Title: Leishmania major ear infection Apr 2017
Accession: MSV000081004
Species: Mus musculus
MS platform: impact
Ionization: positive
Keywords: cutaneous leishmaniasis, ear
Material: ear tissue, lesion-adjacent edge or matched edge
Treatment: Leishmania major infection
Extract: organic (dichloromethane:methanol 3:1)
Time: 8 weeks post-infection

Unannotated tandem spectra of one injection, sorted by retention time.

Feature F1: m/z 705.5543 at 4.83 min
184.077	100
86.103	33
125.005	23
185.081	6
104.113	4

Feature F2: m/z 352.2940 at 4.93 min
184.077	100
86.103	76
264.272	66
125.006	60
98.991	42
82.072	16
265.272	14
95.078	13
87.106	13
80.058	12
143.012	11
166.064	9
81.066	7
96.092	6
93.078	5
108.089	5
344.799	5
104.114	5
88.082	5
83.076	4
85.111	4
79.056	4

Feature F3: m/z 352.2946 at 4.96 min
184.078	100
264.273	65
125.006	62
86.103	56
98.990	29
82.072	28
265.274	13
104.114	9
79.061	9
87.108	7
96.089	6
95.079	5
105.052	5
95.093	4
184.029	4
81.077	4
264.227	4
95.057	4
97.115	4
81.066	3
126.013	3

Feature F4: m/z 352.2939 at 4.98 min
184.077	100
125.005	67
264.272	56
86.103	54
82.073	23
98.990	15
265.276	10
104.112	8
185.082	7
87.107	7
80.056	6
81.078	5
95.089	5
96.086	5
256.266	5
81.065	4
79.063	3
126.010	3

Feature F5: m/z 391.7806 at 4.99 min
180.963	100
216.983	100
198.971	72
86.103	71
264.270	70
184.077	60
154.947	56
371.270	55
190.967	54
118.925	32
172.958	29
162.949	28
81.079	25
79.063	24
380.782	22
362.263	20
362.753	19
234.996	18
104.114	16
121.031	15
158.958	15
95.074	15

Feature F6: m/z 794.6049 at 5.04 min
184.078	100
86.103	23
125.005	15
185.080	4

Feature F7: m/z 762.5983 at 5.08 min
184.077	100
86.104	25
125.005	17
185.080	5

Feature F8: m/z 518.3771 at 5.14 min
361.197	100
249.071	81
305.131	62
417.258	39
362.196	25
473.313	18
515.369	16
184.073	13
147.125	11
173.040	10
418.255	10
306.133	8
250.076	7
125.012	7
474.320	7
229.086	6
95.093	5
105.050	5
91.060	5
305.092	5
371.266	5
247.998	4

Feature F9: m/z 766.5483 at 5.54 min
184.077	100
86.104	24
125.005	21
185.081	5

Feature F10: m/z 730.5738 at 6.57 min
184.078	100
86.103	26
125.005	20
339.290	5
185.082	4

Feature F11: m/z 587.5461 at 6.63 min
587.551	100
283.283	14
281.306	8
369.826	8
282.278	6
361.290	6
196.145	6
266.281	6
247.202	5
354.221	5
284.299	5
362.273	5
415.330	5
284.272	4
310.312	4
83.070	3
227.159	3
300.289	3
584.484	3
84.076	3
515.332	3
84.090	3

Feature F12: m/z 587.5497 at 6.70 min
587.551	100
282.280	28
283.285	22
300.304	11
527.377	9
281.252	9
545.381	8
83.096	7
456.235	7
267.284	6
284.285	4

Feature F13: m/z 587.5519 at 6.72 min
587.548	100
584.585	7
133.097	6
282.288	6
264.225	5
283.268	5
263.152	5
365.746	5
125.030	4
236.243	4
345.359	4
152.080	4
262.251	4
139.055	4
285.099	4
584.285	3
283.296	3
351.339	3
584.540	3
585.550	3

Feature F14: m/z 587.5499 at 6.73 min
587.549	100
283.279	18
282.260	8
167.140	6
120.098	5
264.272	5
282.305	5
477.340	5
133.096	5
266.282	5
282.283	5
105.077	4
199.883	4
585.507	4
121.105	4
314.264	4
496.059	4
236.067	3
250.258	3
310.952	3

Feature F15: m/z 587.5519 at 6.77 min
587.553	100
283.288	13
196.138	8
103.063	8
284.295	7
87.046	7
282.278	7
82.085	7
286.257	6
300.316	6
107.092	5
81.075	5
189.162	5
241.182	5
280.257	4
302.310	4
119.065	4
322.352	4
568.518	4
328.295	4
89.064	4
504.398	4

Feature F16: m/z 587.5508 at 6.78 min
587.549	100
283.282	11
309.240	8
310.311	8
85.109	6
87.052	4
93.077	4
284.284	4
285.289	4
178.985	4
336.325	4
162.054	4
421.826	4
94.016	4
399.170	3
584.478	3
80.957	3
477.359	3
239.236	3
281.297	3
505.435	2
543.301	2

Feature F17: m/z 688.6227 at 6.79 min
688.620	100
184.077	92
264.269	66
578.589	42
266.291	31
95.089	24
82.071	21
624.587	18
686.524	18
79.062	18
85.109	18
642.578	18
579.598	17
81.077	16
87.053	15
86.104	14
271.281	13
284.302	11
348.293	11
97.108	10
124.991	10
250.260	10

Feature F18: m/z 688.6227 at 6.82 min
688.623	100
264.269	68
184.076	40
578.585	39
266.284	33
262.260	27
82.071	21
265.277	17
283.288	17
95.092	16
81.074	15
284.296	15
579.588	15
123.121	13
282.285	13
348.290	11
330.295	10
599.915	8
252.271	8
560.562	8
628.595	8
250.261	8

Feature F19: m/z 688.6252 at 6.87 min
688.619	100
264.272	51
262.257	34
184.074	32
578.587	31
266.292	20
95.091	18
86.103	18
348.292	16
82.075	11
87.052	11
538.586	11
312.335	10
686.457	10
601.382	9
686.614	9
83.090	8
237.253	8
294.142	8
265.274	8
293.285	7
560.586	7

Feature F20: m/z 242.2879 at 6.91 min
242.286	100
129.053	22
131.032	15
134.080	14
143.160	13
145.047	12
95.011	11
116.053	11
77.014	10
79.027	9
174.072	9
118.036	8
85.099	6

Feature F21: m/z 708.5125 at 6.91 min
495.267	100
439.204	90
383.143	82
327.081	77
607.392	42
551.334	38
184.078	32
496.269	30
251.051	26
608.396	22
663.457	22
440.210	17
664.453	17
552.331	17
384.144	14
264.270	14
147.121	14
86.104	11
328.083	10
708.514	9
497.278	8
125.006	7

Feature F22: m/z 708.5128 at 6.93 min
327.080	100
495.268	93
383.142	85
439.205	74
607.391	50
551.330	48
251.051	41
663.455	34
496.270	33
147.122	23
608.395	22
384.145	19
664.457	19
440.210	18
708.514	18
328.084	17
552.335	16
184.078	15
307.112	10
264.269	9
91.061	6
497.276	6

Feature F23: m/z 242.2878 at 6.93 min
242.288	100
113.016	15
91.063	12
131.035	11
77.012	9
111.035	9
145.043	7

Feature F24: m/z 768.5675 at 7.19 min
184.078	100
86.104	38
125.005	25
120.972	12
627.534	11
146.986	10
95.092	8
93.077	7
102.134	7
83.093	6
91.061	6
81.077	6
164.014	5
109.107	5
709.522	5
766.578	4
625.520	4
768.573	4
766.532	4
341.306	4
710.517	4
87.107	3

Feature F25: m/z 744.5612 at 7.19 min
184.078	100
86.104	24
125.005	17
603.537	10
95.094	6
81.077	6
185.081	5
83.093	4
604.537	4
146.988	3

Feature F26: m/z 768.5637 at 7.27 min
184.077	100
86.103	36
125.005	15
95.093	15
120.972	13
146.987	11
164.012	9
93.076	7
79.061	7
83.094	6
627.532	6
341.302	6
625.517	6
97.108	5
102.133	5
121.109	5
603.541	5
81.077	4
185.081	4
707.509	4
104.114	3

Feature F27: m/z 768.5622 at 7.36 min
184.078	100
86.103	29
120.972	13
95.091	9
125.005	8
164.013	6
709.514	5
81.077	5
341.306	5
627.530	5
109.108	5
146.989	4
185.079	4
79.062	4
87.050	4
119.094	3
93.075	3

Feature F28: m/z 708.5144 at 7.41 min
439.202	100
495.265	68
551.330	61
383.146	56
607.386	50
327.080	46
184.079	31
125.006	30
440.208	22
264.271	22
86.102	22
496.275	21
552.330	20
663.453	18
91.061	18
185.085	17
497.273	16
165.095	16
608.394	16
83.090	14
250.256	14
704.644	13

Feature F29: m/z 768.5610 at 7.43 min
184.078	100
86.103	33
125.005	23
120.971	14
91.062	11
627.536	10
146.988	10
164.014	9
81.077	9
95.091	8
83.091	7
628.535	6
709.512	5
563.542	5
766.561	5
109.108	4
768.553	4
603.527	4
135.123	4
97.072	4
625.511	4
631.564	4

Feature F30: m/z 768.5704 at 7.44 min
184.077	100
86.103	42
125.006	21
120.971	13
146.987	11
95.093	11
81.077	10
83.093	10
164.012	9
91.061	8
105.078	8
627.529	8
709.514	7
341.305	6
85.108	6
768.566	6
109.107	5
766.526	4
79.062	4
628.532	4
87.106	3
185.083	3

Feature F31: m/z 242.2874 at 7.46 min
242.288	100
113.020	15
114.023	12
147.039	10
227.099	9
133.038	9
144.055	9
82.004	7
226.118	7
209.134	6
111.030	6
85.106	5
129.050	5
107.065	5
122.076	4

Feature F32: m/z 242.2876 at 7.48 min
242.288	100
129.050	27
134.080	13
111.039	10
131.050	10
117.023	9
112.049	9
120.038	9
132.057	9
143.067	8
135.978	7
227.142	6
145.045	4

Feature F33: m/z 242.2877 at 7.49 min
242.287	100
129.055	12
85.106	11
147.045	10
133.084	9
85.074	7
198.900	7
202.101	5
227.141	5
197.084	5
113.021	5
111.042	3

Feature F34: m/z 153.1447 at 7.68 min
153.142	100
125.112	15
98.088	12
96.088	9
94.073	8

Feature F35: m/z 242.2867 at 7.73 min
129.055	100
242.287	87
113.023	35
85.109	33
131.031	21
95.015	19
111.043	18
100.118	16
147.042	15
133.028	12
134.073	12
144.054	9
167.110	8
160.090	8
77.012	8
108.057	8
145.046	7
146.076	7
130.023	7
120.033	7
98.081	6
95.086	6

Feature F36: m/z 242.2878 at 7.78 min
242.287	100
145.052	17
129.053	17
82.060	9
113.019	8
224.167	6
133.029	5
216.128	3

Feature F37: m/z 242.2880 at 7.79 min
242.288	100
129.053	23
224.132	15
120.089	10
155.128	10
153.071	8
145.046	8
121.093	7
133.028	6
131.031	4

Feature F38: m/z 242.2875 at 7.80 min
242.288	100
113.023	16
95.026	9
226.146	8
214.120	8
129.055	7
223.133	6
186.128	5
201.093	4

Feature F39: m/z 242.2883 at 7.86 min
242.289	100
113.023	18
119.083	14
129.058	13
228.159	10
130.056	9
85.107	8

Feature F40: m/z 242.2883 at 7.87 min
242.288	100
85.108	11
111.045	9
83.059	9
163.111	7
108.075	7
121.078	7
223.157	7
129.053	6
207.132	6

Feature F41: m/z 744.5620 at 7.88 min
184.078	100
86.104	34
125.004	21
603.535	9
81.078	7
185.083	6
604.539	5
83.093	5
121.108	5
95.091	4
85.109	3

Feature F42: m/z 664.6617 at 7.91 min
250.256	100
251.259	19
82.073	17
264.272	15
268.265	14
96.089	8
238.257	7
95.091	6
81.062	5
236.239	5
81.077	4
79.061	4
646.662	4
265.269	3
239.260	3

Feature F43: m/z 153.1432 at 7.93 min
153.144	100
111.101	20
97.071	9
136.090	8

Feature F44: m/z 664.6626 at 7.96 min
250.257	100
82.073	16
264.273	15
251.261	12
268.264	10
81.077	6
238.256	5
236.243	5
96.087	5
265.276	4
646.654	4
79.061	4
83.091	3
252.272	3

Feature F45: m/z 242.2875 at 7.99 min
242.286	100
160.149	13
144.085	9
162.095	9
131.091	7
182.056	7
93.075	6
168.071	6
115.038	5

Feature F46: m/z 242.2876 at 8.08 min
242.289	100
131.050	16
129.057	9
85.106	9
200.111	7
160.094	7
130.050	6
145.052	6
225.147	6
207.139	6
95.007	6
105.051	6

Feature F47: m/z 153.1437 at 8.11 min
153.145	100
93.074	10
107.060	6
112.102	6

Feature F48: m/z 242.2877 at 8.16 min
242.286	100
129.047	28
131.050	13
160.105	11
147.041	10
113.017	10
96.016	9

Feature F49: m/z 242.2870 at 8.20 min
242.287	100
224.103	14
160.051	13
129.053	11
155.046	8
111.042	8
186.072	8
113.020	7
145.052	7
178.967	7
131.045	6
131.031	5
85.107	4

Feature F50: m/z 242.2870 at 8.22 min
242.286	100
78.016	12
95.025	12
95.053	9
79.010	9
122.102	9
134.097	9
204.107	9
133.088	8
207.138	8
114.040	8
186.065	7
216.130	7
160.067	6
225.152	6

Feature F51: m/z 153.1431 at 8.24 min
153.144	100
125.114	16
107.070	14

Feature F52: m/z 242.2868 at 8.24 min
242.289	100
129.053	32
113.030	15
85.110	9
93.076	8
145.046	8

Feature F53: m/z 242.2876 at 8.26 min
242.287	100
113.023	11
95.091	11
129.050	10
186.106	10
226.131	9
161.086	9
95.021	8
214.108	8
112.029	6
182.077	5
130.056	4

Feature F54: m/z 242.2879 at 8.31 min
242.287	100
145.055	14
113.021	13
111.060	10
160.092	6
158.038	6
161.122	6
185.109	5

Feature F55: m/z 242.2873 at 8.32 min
242.287	100
129.053	10
131.030	7
199.057	7
113.019	6
92.056	6
223.170	6
196.044	6
89.048	5
184.792	5
161.085	5
225.145	5
200.119	5
146.051	4
200.239	3
223.128	3

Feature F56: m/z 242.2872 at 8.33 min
242.287	100
129.054	33
93.080	17
123.105	13
123.059	11
226.114	11
145.048	10
95.020	9
113.020	9
225.142	8
134.078	7
186.068	6

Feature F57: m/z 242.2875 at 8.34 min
242.286	100
145.047	16
111.045	9
147.086	7
131.027	5

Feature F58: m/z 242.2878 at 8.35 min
242.287	100
129.054	12
169.136	11
111.046	10
135.017	10
131.051	8
203.111	6
187.113	5

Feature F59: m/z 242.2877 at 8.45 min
242.288	100
131.038	16
111.042	14
85.109	14
111.078	13
145.048	12
107.065	9
130.052	9
127.039	8
223.164	7
201.132	6
113.020	5
145.028	4

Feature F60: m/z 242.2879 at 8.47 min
242.287	100
85.109	23
157.092	10
79.062	9
147.043	9
113.022	9
129.060	8
146.044	5

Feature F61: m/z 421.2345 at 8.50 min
421.231	100
321.145	19
323.215	11
323.154	10
365.164	10
212.109	9
221.067	8
184.076	8
419.255	8
321.791	7
157.104	6
77.030	6
203.043	5

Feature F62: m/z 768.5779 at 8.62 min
184.078	100
86.104	30
125.005	13
120.972	13
146.987	10
81.077	8
627.533	7
709.518	7
95.093	7
164.015	6
109.108	5
79.062	4
83.093	4
85.107	4
625.527	4
341.310	4
185.082	4
91.060	4
124.943	4
710.516	4
97.106	3
121.109	3

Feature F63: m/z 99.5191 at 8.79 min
97.018	100
88.012	29
98.013	18
89.003	17
79.007	8
94.953	6
96.963	6
93.964	6
